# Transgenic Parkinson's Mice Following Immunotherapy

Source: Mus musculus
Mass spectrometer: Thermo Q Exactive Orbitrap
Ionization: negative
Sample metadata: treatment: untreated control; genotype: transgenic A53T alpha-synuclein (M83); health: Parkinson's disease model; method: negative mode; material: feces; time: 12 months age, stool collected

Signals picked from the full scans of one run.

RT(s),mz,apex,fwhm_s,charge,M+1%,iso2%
414,212.921,1.4e4,10,-,-,-
414,227.010,1.4e4,4,-,-,-
415,724.069,1.5e4,3,-,-,-
415,918.805,1.3e4,17,-,-,-
416,599.871,1.7e4,4,-,-,-
416,1013.812,1.6e4,5,-,-,-
416,712.839,1.5e4,4,-,-,-
416,445.368,1.2e4,3,-,-,-
417,579.872,1.6e4,110,-,-,-
417,504.885,1.4e4,16,-,-,-
417,1078.785,1.3e4,15,-,-,-
417,248.927,3.5e4,15,-,-,-
417,384.872,2.6e4,13,-,-,-
417,809.842,1.3e4,22,-,-,-
417,724.801,1.5e4,21,-,-,-
417,537.884,1.4e4,12,-,-,-
418,248.920,5.0e4,8,-,-,-
418,249.003,4.6e4,3,-,-,-
418,384.857,3.9e4,8,-,-,-
418,385.017,3.5e4,3,-,-,-
418,521.038,2.8e4,3,-,-,-
418,988.793,1.9e4,58,-,-,-
418,246.853,1.5e4,3,-,-,-
418,866.793,1.3e4,11,-,-,-
418,964.805,1.6e4,30,-,-,-
418,1394.720,1.4e4,16,-,-,-
419,798.818,1.9e4,43,-,-,-
419,212.921,1.3e4,6,-,-,-
419,1608.708,3.0e4,28,-,-,-
419,248.915,2.5e4,5,-,-,-
419,227.015,1.5e4,9,-,-,-
420,1502.690,1.2e4,13,-,-,-
420,712.839,1.3e4,3,-,-,-
420,1473.738,1.5e4,25,-,-,-
420,934.788,1.4e4,9,-,-,-
421,1258.743,2.5e4,29,-,-,-
421,714.508,2.4e4,5,-,-,-
421,1352.735,1.5e4,26,-,-,-
423,385.005,3.1e4,17,-,-,-
423,1324.727,1.4e4,11,-,-,-
424,1744.683,1.5e4,22,-,-,-
424,385.012,2.7e4,5,-,-,-
425,1013.811,1.9e4,3,-,-,-
425,1100.780,1.5e4,18,-,-,-
425,735.845,1.4e4,2,-,-,-
425,333.938,2.5e4,16,-,-,-
425,810.550,2.5e4,5,-,-,-
425,248.993,2.2e4,7,-,-,-
425,715.846,1.3e4,18,-,-,-
426,248.920,4.0e4,8,-,-,-
426,248.997,4.0e4,18,-,-,-
426,226.943,1.4e4,6,-,-,-
426,762.025,1.4e4,11,-,-,-
427,453.926,1.5e4,71,-,-,-
427,1078.787,1.3e4,5,-,-,-
427,384.855,3.0e4,3,-,-,-
427,520.846,1.6e4,17,-,-,-
427,791.049,3.5e4,26,-,-,-
427,520.877,3.4e4,5,-,-,-
427,630.478,1.8e4,3,-,-,-
427,384.826,1.7e4,10,-,-,-
427,814.808,1.7e4,4,-,-,-
427,772.863,1.5e4,18,-,-,-
427,805.816,1.5e4,4,-,-,-
428,731.054,3.3e4,18,-,-,-
428,796.978,1.4e4,4,-,-,-
428,730.060,2.6e4,55,-,-,-
428,805.064,2.5e4,17,-,-,-
428,249.005,2.4e4,5,-,-,-
428,793.045,1.7e4,36,-,-,-
428,740.846,1.4e4,31,-,-,-
428,808.997,1.3e4,10,-,-,-
429,384.915,4.8e4,4,-,-,-
429,801.070,2.7e4,17,-,-,-
429,662.139,2.3e4,12,-,-,-
429,790.056,2.0e4,16,-,-,-
429,779.030,1.8e4,41,-,-,-
429,825.010,1.7e4,20,-,-,-
429,771.044,1.5e4,9,-,-,-
429,788.059,1.4e4,3,-,-,-
429,775.037,3.9e4,68,-,-,-
429,821.018,1.7e4,17,-,-,-
430,723.065,5.9e4,17,-,-,-
430,697.093,3.9e4,12,-,-,-
430,773.040,3.4e4,52,-,-,-
430,632.109,2.5e4,12,-,-,-
430,663.131,1.8e4,11,-,-,-
430,683.077,1.6e4,17,-,-,-
430,248.906,1.6e4,5,-,-,-
430,792.800,1.6e4,6,-,-,-
430,525.463,5.9e4,5,1,35,-
430,789.052,4.8e4,22,-,-,-
430,655.080,2.7e4,6,-,-,-
430,758.091,2.0e4,38,-,-,-
430,617.090,1.8e4,16,-,-,-
430,622.121,1.8e4,5,-,-,-
430,668.067,1.5e4,11,-,-,-
430,661.134,7.0e4,11,-,-,-
430,687.104,6.2e4,6,1,31,-
430,658.144,5.9e4,11,-,-,-
430,626.115,4.5e4,6,-,-,-
430,569.048,3.8e4,7,-,-,-
430,533.089,3.8e4,7,-,-,-
430,629.044,3.5e4,6,-,-,-
430,645.057,3.2e4,6,-,-,-
430,710.115,2.7e4,12,-,-,-
430,676.091,2.6e4,8,-,-,-
430,603.010,2.0e4,6,-,-,-
430,581.067,1.6e4,6,-,-,-
430,936.796,1.4e4,9,-,-,-
430,773.100,1.3e4,3,-,-,-
431,653.143,6.3e4,7,1,33,-
431,601.077,4.9e4,11,1,24,-
431,660.141,4.9e4,10,-,-,-
431,633.040,4.6e4,9,-,-,-
431,628.113,3.4e4,7,-,-,-
431,693.035,3.1e4,7,-,-,-
431,756.094,3.0e4,19,-,-,-
431,647.055,2.7e4,9,-,-,-
431,707.049,2.5e4,6,-,-,-
431,724.130,2.2e4,13,-,-,-
431,735.080,2.0e4,5,-,-,-
431,785.059,2.0e4,12,-,-,-
431,571.046,2.0e4,5,-,-,-
431,724.069,2.0e4,11,-,-,-
431,757.026,2.0e4,14,-,-,-
431,658.079,1.9e4,6,-,-,-
431,491.359,1.7e4,5,-,-,-
431,627.048,1.5e4,4,-,-,-
431,638.040,1.5e4,9,-,-,-
431,682.083,1.5e4,9,-,-,-
431,676.152,1.4e4,6,-,-,-
431,595.083,7.0e4,6,1,32,106
431,621.117,6.8e4,6,-,-,-
431,593.147,6.5e4,7,1,28,51
431,577.134,6.1e4,6,1,28,48
431,573.140,4.2e4,6,-,-,-
431,613.094,4.1e4,8,-,-,-
431,787.054,3.8e4,26,-,-,-
431,690.107,3.7e4,11,-,-,-
431,567.052,3.6e4,7,-,-,-
431,535.087,3.5e4,6,-,-,-
431,721.066,3.0e4,6,-,-,-
431,678.088,2.9e4,17,-,-,-
431,565.115,2.8e4,6,-,-,-
431,615.092,2.6e4,10,-,-,-
431,719.068,2.5e4,6,-,-,-
431,617.185,2.4e4,6,-,-,-
431,699.122,2.3e4,8,-,-,-
431,541.176,2.1e4,7,-,-,-
431,667.158,2.0e4,7,-,-,-
431,547.105,1.8e4,5,-,-,-
431,565.054,1.7e4,5,-,-,-
431,539.178,1.6e4,3,-,-,-
431,543.174,1.5e4,3,-,-,-
431,553.195,1.4e4,3,-,-,-
431,605.008,1.2e4,4,-,-,-
432,671.091,6.1e4,6,-,-,-
432,685.107,5.6e4,6,1,32,-
432,635.133,5.2e4,6,1,28,-
432,607.164,4.3e4,8,1,34,87
432,559.124,4.0e4,6,-,-,-
432,695.033,3.9e4,10,-,-,-
432,647.119,3.5e4,11,-,-,-
432,643.060,3.2e4,6,-,-,-
432,607.102,3.0e4,7,-,-,-
432,745.070,2.8e4,16,-,-,-
432,555.191,2.2e4,5,-,-,-
432,851.520,1.8e4,3,-,-,-
432,339.233,1.7e4,6,-,-,-
432,714.048,1.5e4,13,-,-,-
432,597.145,1.4e4,7,-,-,-
432,605.070,1.3e4,7,-,-,-
432,651.146,6.9e4,6,1,34,-
432,657.076,6.7e4,7,-,-,-
432,673.089,6.3e4,6,1,32,-
432,599.079,5.6e4,8,1,22,-
432,681.080,5.1e4,15,-,-,-
432,737.081,4.7e4,16,1,37,-
432,675.149,4.6e4,9,-,-,-
432,728.063,4.0e4,57,-,-,-
432,631.041,3.9e4,7,-,-,-
432,696.098,3.4e4,15,-,-,-
432,709.048,3.3e4,10,-,-,-
432,701.120,3.1e4,6,-,-,-
432,649.149,3.1e4,7,-,-,-
432,711.108,2.9e4,15,-,-,-
432,759.084,2.6e4,14,-,-,-
432,683.109,2.0e4,6,-,-,-
432,669.094,2.0e4,7,-,-,-
432,262.075,1.9e4,9,-,-,-
432,601.012,1.8e4,4,-,-,-
432,527.159,1.7e4,6,-,-,-
432,667.002,1.7e4,10,-,-,-
432,583.064,1.6e4,3,-,-,-
432,636.043,1.5e4,13,-,-,-
432,733.083,1.4e4,4,-,-,-
432,248.989,1.3e4,3,-,-,-
433,692.105,6.7e4,14,-,-,-
433,601.172,4.1e4,7,-,-,-
